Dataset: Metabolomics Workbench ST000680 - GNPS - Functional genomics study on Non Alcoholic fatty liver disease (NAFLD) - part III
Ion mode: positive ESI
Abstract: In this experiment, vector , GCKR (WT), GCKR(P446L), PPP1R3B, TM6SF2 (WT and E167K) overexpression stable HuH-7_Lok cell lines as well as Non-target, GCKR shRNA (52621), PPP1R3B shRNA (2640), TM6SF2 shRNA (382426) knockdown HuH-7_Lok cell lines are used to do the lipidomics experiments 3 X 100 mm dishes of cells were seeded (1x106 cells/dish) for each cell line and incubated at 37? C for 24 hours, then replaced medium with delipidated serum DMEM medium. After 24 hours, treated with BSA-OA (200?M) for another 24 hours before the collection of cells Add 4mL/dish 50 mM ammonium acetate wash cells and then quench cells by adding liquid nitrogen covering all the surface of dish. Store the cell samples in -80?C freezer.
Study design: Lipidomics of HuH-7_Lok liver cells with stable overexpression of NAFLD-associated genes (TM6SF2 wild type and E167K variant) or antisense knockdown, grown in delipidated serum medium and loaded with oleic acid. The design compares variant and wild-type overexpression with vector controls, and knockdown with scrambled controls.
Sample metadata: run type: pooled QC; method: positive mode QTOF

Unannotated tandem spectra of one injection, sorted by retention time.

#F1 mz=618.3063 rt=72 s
618.306,100%
558.283,14%
502.260,5%
319.192,5%
455.190,3%
104.107,3%
499.210,3%
583.396,2%
439.198,2%
162.943,1%
343.198,1%
443.200,1%
375.225,1%
192.963,1%
443.175,1%
296.062,1%

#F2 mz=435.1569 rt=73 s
435.156,100%
389.327,6%
418.228,2%
377.118,2%
59.066,2%
417.260,1%
228.996,1%
399.315,1%
165.026,1%
354.265,1%

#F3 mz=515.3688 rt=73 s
515.370,100%
59.062,11%
498.397,6%
457.306,4%
119.076,4%
462.366,4%
480.403,3%
457.297,3%
248.134,2%
101.104,2%
456.278,1%
101.072,1%
270.201,1%

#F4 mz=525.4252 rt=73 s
525.430,100%
59.061,42%
185.081,21%
516.840,18%
508.362,18%
493.359,17%
466.282,17%
111.090,12%
59.070,11%
129.101,9%
104.103,8%
452.166,6%
445.278,6%
307.168,5%

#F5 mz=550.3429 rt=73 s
550.346,100%
533.251,34%
272.258,24%
491.280,20%
533.389,16%
515.367,9%
491.258,7%
399.181,6%
311.258,5%
104.108,5%
542.324,5%
184.071,4%
477.236,4%
367.289,4%
447.245,4%
399.198,3%
429.181,3%
119.085,3%
507.246,3%
509.294,2%
393.085,1%
161.020,1%
477.200,1%
119.076,1%
212.234,1%
104.101,1%
265.114,1%
125.002,1%
499.210,1%
477.176,1%
399.166,1%
88.116,1%
86.098,1%

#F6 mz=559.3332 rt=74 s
500.220,100%
499.226,29%
104.108,17%
557.510,12%
105.111,7%
162.957,5%

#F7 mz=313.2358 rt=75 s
149.023,100%
91.054,88%
313.232,60%
205.087,32%
239.063,9%
281.250,6%
295.266,5%
183.102,4%
212.090,4%
281.218,3%
59.067,3%
121.102,3%
203.183,2%
65.039,2%
179.149,2%
169.163,2%
161.137,2%
281.202,2%

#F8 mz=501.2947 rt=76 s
501.295,100%
59.063,20%
483.258,3%
466.368,2%
119.086,2%
499.724,1%
499.683,1%
416.211,1%
465.378,1%
103.124,1%
250.177,1%
415.204,1%

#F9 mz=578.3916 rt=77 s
520.339,100%
578.391,16%
184.072,12%
502.329,6%

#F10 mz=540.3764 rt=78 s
482.324,100%
540.382,33%
479.184,14%
184.072,10%
487.385,9%
479.216,7%
504.409,6%
464.318,5%
481.230,5%
456.183,4%
104.107,4%
469.399,3%
319.192,3%
505.428,3%
487.365,3%
523.453,2%
333.284,2%
510.274,2%
487.398,2%
469.371,2%
464.331,2%

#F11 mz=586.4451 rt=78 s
586.450,100%
415.259,11%
569.427,9%
415.241,8%
133.083,7%
177.111,6%
89.063,5%
527.225,3%
584.611,2%
423.190,2%
584.553,2%
387.284,2%
527.268,1%
445.256,1%
551.403,1%
59.062,1%
526.279,1%
119.091,1%
569.404,1%
309.207,1%
59.069,1%
57.072,1%
221.138,1%
371.227,1%

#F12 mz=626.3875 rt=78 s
568.340,100%
626.394,20%
184.073,8%
550.331,6%
566.330,2%
609.470,2%
